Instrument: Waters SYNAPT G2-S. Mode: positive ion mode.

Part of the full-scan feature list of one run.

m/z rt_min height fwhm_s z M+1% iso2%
786.484 9.04 4.1e2 28 - - -
178.144 9.04 3.5e2 40 - - -
321.130 9.12 1.3e3 44 - - -
354.780 9.12 9.4e2 32 - - -
289.141 9.12 8.7e2 44 - - -
166.107 9.12 7.7e2 57 - - -
371.102 9.12 6.4e2 37 - - -
375.210 9.12 6.2e2 53 - - -
269.117 9.18 1.5e3 17 - - -
224.129 9.18 1.4e3 37 - - -
150.112 9.18 1.1e3 32 - - -
395.166 9.18 7.1e2 60 - - -
209.201 9.18 4.7e2 45 - - -
509.358 9.18 4.2e2 45 - - -
356.070 9.24 1.1e3 33 - - -
188.128 9.24 8.7e2 24 - - -
252.053 9.24 5.7e2 17 - - -
138.056 9.24 4.8e2 20 - - -
489.315 9.24 4.0e2 43 - - -
283.049 9.24 3.7e2 48 - - -
255.092 9.32 1.2e3 48 - - -
429.240 9.32 1.2e3 48 - - -
308.183 9.32 9.9e2 25 - - -
144.066 9.32 9.7e2 17 - - -
215.139 9.32 8.9e2 24 - - -
299.118 9.32 8.3e2 17 - - -
351.099 9.32 7.6e2 44 - - -
721.500 9.32 7.6e2 28 - - -
226.144 9.32 7.5e2 28 - - -
212.237 9.32 6.9e2 65 - - -
457.273 9.32 6.4e2 57 - - -
148.097 9.32 6.2e2 28 - - -
800.255 9.32 5.9e2 48 - - -
230.126 9.32 2.8e2 25 - - -
340.198 9.32 2.1e2 20 - - -
189.124 9.38 1.5e3 17 - - -
173.128 9.38 1.2e3 32 - - -
114.092 9.38 1.1e3 20 - - -
204.123 9.38 8.6e2 32 - - -
130.087 9.38 8.4e2 28 - - -
297.021 9.38 6.7e2 17 - - -
101.071 9.38 6.4e2 20 - - -
536.155 9.38 5.5e2 33 - - -
138.092 9.38 4.4e2 17 - - -
351.141 9.38 4.2e2 60 - - -
110.071 9.38 4.1e2 25 - - -
249.152 9.38 3.9e2 24 - - -
786.595 9.38 3.8e2 45 - - -
208.134 9.38 3.6e2 21 - - -
173.093 9.38 3.2e2 17 - - -
310.201 9.46 1.4e3 28 - - -
187.144 9.46 1.3e3 48 - - -
116.071 9.46 1.1e3 25 - - -
268.263 9.46 1.1e3 28 - - -
310.176 9.46 9.5e2 17 - - -
663.452 9.46 9.3e2 21 - - -
343.295 9.46 6.1e2 17 - - -
252.170 9.46 5.6e2 17 - - -
751.229 9.46 5.4e2 20 - - -
251.047 9.46 5.3e2 13 - - -
221.084 9.46 4.5e2 48 - - -
577.516 9.46 4.3e2 32 - - -
758.564 9.46 4.1e2 28 - - -
322.211 9.46 3.9e2 28 - - -
849.770 9.46 3.9e2 36 - - -
287.164 9.46 3.3e2 28 - - -
129.103 9.46 3.2e2 28 - - -
453.121 9.51 6.8e2 15 - - -
133.086 9.51 5.1e2 25 - - -
848.769 9.51 4.3e2 76 - - -
507.051 9.59 1.0e3 20 - - -
132.065 9.59 4.0e2 20 - - -
162.028 9.59 3.0e2 25 - - -
487.507 9.59 2.5e2 36 - - -
162.504 9.65 7.5e2 15 - - -
537.166 9.65 6.5e2 68 - - -
612.296 9.71 1.5e3 15 - - -
203.139 9.71 1.4e3 20 - - -
162.436 9.71 1.3e3 28 - - -
377.013 9.71 1.3e3 15 - - -
162.220 9.71 1.3e3 20 - - -
162.249 9.71 1.2e3 25 - - -
162.337 9.71 1.1e3 28 - - -
162.489 9.71 9.6e2 20 - - -
192.015 9.71 7.7e2 15 - - -
162.512 9.71 7.6e2 25 - - -
115.050 9.71 6.9e2 25 - - -
162.213 9.71 6.9e2 25 - - -
162.045 9.71 5.6e2 15 - - -
264.125 9.71 4.9e2 20 - - -
162.386 9.79 1.1e3 20 - - -
777.427 9.79 4.9e2 16 - - -
343.992 9.79 3.6e2 28 - - -
237.232 9.79 2.9e2 56 - - -
459.474 9.79 2.4e2 25 - - -
160.902 9.85 7.0e2 20 - - -
326.965 9.85 5.9e2 121 - - -
503.105 9.85 5.4e2 121 - - -
556.442 9.85 4.7e2 33 - - -
317.183 9.85 4.4e2 20 - - -
332.192 9.85 3.5e2 16 - - -
103.075 9.85 3.4e2 48 - - -
261.132 9.85 3.4e2 20 - - -
248.149 9.92 1.2e3 36 - - -
536.165 9.92 9.6e2 80 - - -
178.108 9.92 6.5e2 28 - - -
283.176 9.92 3.5e2 28 - - -
538.163 9.92 3.3e2 40 - - -
289.139 9.92 2.5e2 25 - - -
416.033 9.98 5.0e2 50 - - -
195.122 9.98 4.8e2 85 - - -
133.063 9.98 4.8e2 45 - - -
417.033 9.98 4.6e2 100 - - -
140.967 9.98 3.7e2 28 - - -
186.106 10.06 1.0e3 48 - - -
224.985 10.06 8.8e2 17 - - -
343.295 10.06 7.5e2 23 - - -
764.213 10.06 6.0e2 120 - - -
214.253 10.06 5.7e2 56 - - -
148.097 10.06 4.8e2 37 - - -
109.076 10.06 4.2e2 32 - - -
476.305 10.06 4.1e2 45 - - -
306.306 10.06 4.0e2 133 - - -
142.086 10.12 1.2e3 20 - - -
380.155 10.12 6.9e2 28 - - -
252.072 10.12 5.6e2 25 - - -
280.174 10.12 5.1e2 68 - - -
222.133 10.12 4.6e2 33 - - -
371.326 10.12 4.3e2 37 - - -
166.159 10.12 3.3e2 23 - - -
644.492 10.12 2.4e2 45 - - -
245.104 10.18 1.1e3 33 - - -
116.071 10.18 7.7e2 32 - - -
134.081 10.18 7.6e2 65 - - -
206.118 10.18 7.5e2 137 - - -
663.851 10.18 7.5e2 20 - - -
241.235 10.18 7.4e2 37 - - -
230.095 10.18 7.1e2 32 - - -
177.004 10.18 4.6e2 33 - - -
209.011 10.18 4.4e2 45 - - -
192.138 10.18 4.2e2 125 - - -
324.324 10.18 4.0e2 33 - - -
204.113 10.18 3.6e2 33 - - -
201.121 10.18 3.6e2 45 - - -
149.060 10.18 3.5e2 23 - - -
297.046 10.18 3.4e2 48 - - -
489.055 10.18 3.3e2 28 - - -
512.417 10.18 3.2e2 56 - - -
187.109 10.18 3.1e2 37 - - -
170.135 10.18 2.8e2 28 - - -
175.133 10.18 2.7e2 33 - - -
168.047 10.18 2.4e2 24 - - -
196.097 10.26 9.8e2 17 - - -
689.200 10.26 6.7e2 35 - - -
722.502 10.26 6.3e2 48 - - -
189.159 10.26 5.3e2 40 - - -
138.092 10.26 4.7e2 45 - - -
152.106 10.26 4.7e2 40 - - -
138.055 10.26 4.5e2 20 - - -
401.238 10.26 4.4e2 65 - - -
348.327 10.26 4.1e2 28 - - -
182.190 10.26 4.1e2 40 - - -
162.989 10.26 3.9e2 52 - - -
445.262 10.26 3.2e2 20 - - -
468.389 10.26 3.2e2 68 - - -
216.014 10.32 1.4e3 20 - - -
156.962 10.32 1.3e3 28 - - -
247.165 10.32 9.1e2 32 - - -
205.035 10.32 8.7e2 17 - - -
326.377 10.32 7.3e2 73 - - -
144.048 10.32 6.9e2 45 - - -
663.446 10.32 5.8e2 28 - - -
688.208 10.32 5.4e2 53 - - -
172.134 10.32 5.4e2 37 - - -
111.056 10.32 5.2e2 33 - - -
307.199 10.32 4.9e2 33 - - -
375.097 10.32 4.7e2 28 - - -
689.191 10.32 4.5e2 48 - - -
170.081 10.32 3.1e2 28 - - -
145.097 10.40 8.5e2 57 - - -
255.091 10.40 8.1e2 105 - - -
267.000 10.40 7.4e2 134 - - -
357.208 10.40 6.4e2 41 - - -
170.978 10.40 5.2e2 17 - - -
111.093 10.40 3.7e2 48 - - -
556.439 10.40 3.1e2 28 - - -
200.127 10.40 2.6e2 25 - - -
293.168 10.45 1.1e3 21 - - -
200.041 10.53 1.0e3 37 - - -
173.079 10.53 7.7e2 57 - - -
215.125 10.53 4.7e2 70 - - -
315.179 10.53 4.3e2 65 - - -
512.411 10.53 3.3e2 60 - - -
396.847 10.59 1.2e3 20 - - -
462.818 10.59 1.0e3 20 - - -
290.884 10.59 1.0e3 44 - - -
462.875 10.59 9.3e2 15 - - -
568.785 10.59 8.6e2 17 - - -
176.993 10.59 7.6e2 15 - - -
332.894 10.59 5.7e2 28 - - -
349.182 10.59 5.2e2 28 - - -
250.891 10.59 3.8e2 20 - - -
356.912 10.65 1.4e3 15 - - -
203.140 10.65 1.3e3 33 - - -
164.930 10.65 1.2e3 15 - - -
422.883 10.65 1.1e3 15 3 84 -
356.855 10.65 9.5e2 37 - - -
113.071 10.65 5.5e2 28 - - -
467.247 10.65 3.7e2 73 - - -
179.035 10.65 2.9e2 52 - - -
261.130 10.73 1.4e3 28 - - -
324.128 10.73 1.2e3 20 - - -
413.264 10.73 1.1e3 40 - - -
335.125 10.73 7.8e2 48 - - -
393.208 10.73 7.7e2 15 - - -
195.113 10.73 7.1e2 48 - - -
359.237 10.73 6.9e2 28 - - -
379.193 10.73 6.8e2 28 - - -
441.295 10.73 5.9e2 57 - - -
275.109 10.73 4.4e2 68 - - -
477.299 10.73 4.2e2 173 - - -
511.271 10.73 3.2e2 25 - - -
371.101 10.73 3.0e2 17 - - -
364.120 10.79 1.5e3 17 - - -
178.059 10.79 1.2e3 28 - - -
331.208 10.79 8.3e2 41 - - -
171.114 10.79 6.3e2 28 - - -
800.254 10.79 5.6e2 57 1 76 -
538.162 10.79 5.0e2 78 - - -
283.175 10.79 4.5e2 28 - - -
365.278 10.79 3.8e2 57 - - -
429.318 10.79 3.4e2 60 - - -
250.129 10.87 9.1e2 37 - - -
207.032 10.87 8.5e2 125 - - -
230.096 10.87 6.6e2 37 - - -
130.086 10.87 6.6e2 25 - - -
342.017 10.87 6.2e2 287 - - -
337.104 10.87 5.9e2 45 - - -
252.077 10.87 3.0e2 17 - - -
187.126 10.87 2.6e2 32 - - -
206.152 10.93 1.5e3 137 - - -
203.053 10.93 1.2e3 20 - - -
268.977 10.93 5.9e2 255 - - -
248.163 10.93 5.4e2 70 - - -
145.099 10.93 4.0e2 24 - - -
214.126 10.93 3.8e2 24 - - -
305.157 11.01 1.1e3 40 - - -
613.181 11.01 7.2e2 190 - - -
612.190 11.01 7.2e2 28 - - -
416.037 11.01 6.9e2 24 - - -
379.195 11.01 5.7e2 40 - - -
335.165 11.01 5.6e2 45 - - -
146.119 11.01 4.0e2 37 - - -
170.129 11.01 3.9e2 37 - - -
493.384 11.01 3.7e2 20 - - -
310.148 11.06 7.8e2 33 - - -
371.227 11.06 5.7e2 198 - - -
307.050 11.06 5.3e2 24 - - -
322.210 11.06 4.9e2 122 - - -
267.006 11.06 4.7e2 37 - - -
280.189 11.06 4.2e2 57 - - -
296.170 11.06 4.1e2 32 - - -
181.134 11.06 3.4e2 33 - - -
371.060 11.12 8.0e2 28 - - -
323.196 11.12 8.0e2 105 - - -
354.176 11.12 4.0e2 97 - - -
224.166 11.12 2.0e2 28 - - -
340.158 11.20 1.3e3 20 - - -
209.165 11.20 8.3e2 57 - - -
745.380 11.20 7.2e2 25 - - -
359.124 11.20 6.6e2 60 - - -
348.325 11.20 5.2e2 37 - - -
340.195 11.20 4.8e2 48 - - -
236.163 11.20 4.1e2 57 - - -
249.144 11.20 3.9e2 37 - - -
614.178 11.20 3.8e2 85 - - -
231.251 11.20 3.6e2 70 - - -
184.171 11.20 3.6e2 40 - - -
294.152 11.20 2.5e2 32 - - -
370.197 11.26 6.8e2 17 - - -
537.163 11.26 5.9e2 105 - - -
219.186 11.26 4.9e2 81 - - -
343.015 11.26 4.3e2 163 - - -
324.325 11.26 3.8e2 48 - - -
242.284 11.26 3.8e2 77 - - -
804.734 11.26 3.3e2 20 - - -
249.195 11.26 3.3e2 45 - - -
210.157 11.26 2.7e2 28 - - -
357.067 11.34 8.2e2 283 - - -
266.123 11.34 8.0e2 24 - - -
751.231 11.34 7.7e2 125 - - -
837.245 11.34 6.2e2 35 - - -
407.228 11.34 5.8e2 44 - - -
764.217 11.34 3.9e2 33 - - -
369.383 11.34 3.1e2 80 - - -
187.144 11.34 2.6e2 40 - - -
413.267 11.40 7.1e2 68 - - -
212.237 11.40 6.4e2 163 - - -
290.173 11.40 5.8e2 40 - - -
209.201 11.40 4.5e2 141 - - -
149.059 11.40 4.5e2 48 - - -
417.031 11.40 4.4e2 25 - - -
506.273 11.40 4.2e2 60 - - -
139.123 11.40 3.9e2 52 - - -
166.086 11.40 3.7e2 81 - - -
148.096 11.40 3.5e2 28 - - -
177.124 11.48 8.8e2 25 - - -
356.189 11.48 8.6e2 33 - - -
252.170 11.48 8.5e2 113 - - -
266.997 11.48 6.7e2 133 - - -
361.183 11.48 6.3e2 15 - - -
722.502 11.48 6.2e2 32 - - -
133.064 11.48 4.4e2 162 - - -
503.104 11.48 4.4e2 117 - - -
105.034 11.48 3.9e2 186 - - -
300.201 11.48 3.6e2 24 - - -
238.181 11.48 3.1e2 57 - - -
763.219 11.54 1.1e3 40 - - -
160.901 11.54 1.1e3 60 - - -
137.045 11.54 6.5e2 37 - - -
838.233 11.54 4.7e2 186 - - -
166.159 11.54 4.4e2 201 - - -
181.158 11.54 3.9e2 57 - - -
157.043 11.54 2.5e2 37 - - -
340.197 11.59 1.0e3 25 - - -
351.093 11.59 5.1e2 48 - - -
133.065 11.59 4.0e2 45 - - -
325.212 11.59 3.7e2 45 - - -
151.862 11.59 3.2e2 40 - - -
324.986 11.59 3.1e2 20 - - -
763.231 11.59 3.0e2 40 - - -
234.185 11.59 3.0e2 20 - - -
192.141 11.59 2.5e2 24 - - -
801.233 11.59 2.1e2 37 - - -
176.875 11.67 7.1e2 65 - - -
237.196 11.67 6.2e2 120 - - -
180.102 11.67 5.6e2 65 - - -
326.967 11.67 4.9e2 121 - - -
689.205 11.67 4.6e2 33 - - -
233.915 11.67 4.2e2 170 - - -
223.064 11.67 4.1e2 135 - - -
208.133 11.67 3.5e2 37 - - -
125.108 11.67 3.5e2 141 - - -
220.991 11.67 3.3e2 48 - - -
837.234 11.73 1.1e3 198 - - -
400.219 11.73 4.5e2 48 - - -
210.112 11.73 2.2e2 25 - - -
204.113 11.81 4.6e2 163 - - -
149.096 11.81 4.0e2 28 - - -
283.014 11.81 2.9e2 44 - - -
487.031 11.87 9.6e2 20 - - -
272.170 11.87 9.2e2 65 - - -
296.168 11.87 7.0e2 77 - - -
343.233 11.87 5.7e2 17 - - -
430.242 11.87 5.1e2 40 - - -
210.185 11.87 4.9e2 203 - - -
170.138 11.87 4.3e2 40 - - -
326.197 11.87 2.5e2 33 - - -
766.179 11.95 1.4e3 24 - - -
346.309 11.95 6.5e2 150 - - -
401.238 11.95 5.6e2 101 - - -
199.180 11.95 4.6e2 218 - - -
338.144 11.95 4.3e2 41 - - -
176.107 11.95 4.1e2 101 - - -
476.306 11.95 4.0e2 88 - - -
242.284 11.95 3.4e2 24 - - -
520.332 11.95 2.5e2 53 - - -
417.039 12.01 1.2e3 28 - - -
209.173 12.01 1.2e3 166 - - -
239.148 12.01 7.5e2 24 - - -
296.295 12.01 5.8e2 130 - - -
313.170 12.01 5.5e2 20 - - -
512.414 12.01 4.7e2 158 - - -
292.190 12.01 4.1e2 24 - - -
752.234 12.01 4.1e2 73 - - -
371.064 12.01 3.8e2 60 - - -
306.307 12.01 3.1e2 52 - - -
312.165 12.07 1.5e3 32 - - -
214.136 12.07 4.9e2 61 - - -
298.020 12.07 4.0e2 37 - - -
710.197 12.07 3.3e2 20 - - -
429.239 12.15 7.2e2 105 - - -
340.201 12.15 4.1e2 33 - - -
212.988 12.15 3.4e2 125 - - -
118.065 12.15 2.9e2 44 - - -
393.297 12.15 2.7e2 40 - - -
309.166 12.20 4.3e2 101 - - -
397.255 12.20 4.0e2 17 - - -
486.502 12.20 3.4e2 44 - - -
459.476 12.20 2.9e2 32 - - -
134.118 12.28 1.3e3 291 - - -
139.051 12.28 8.2e2 274 - - -
252.196 12.28 5.1e2 100 - - -
120.982 12.28 4.6e2 125 - - -
363.310 12.28 4.5e2 108 - - -
125.060 12.28 2.4e2 32 - - -
297.144 12.34 1.1e3 201 - - -
762.227 12.34 1.1e3 44 - - -
195.186 12.34 4.3e2 53 - - -
173.130 12.34 3.4e2 153 - - -
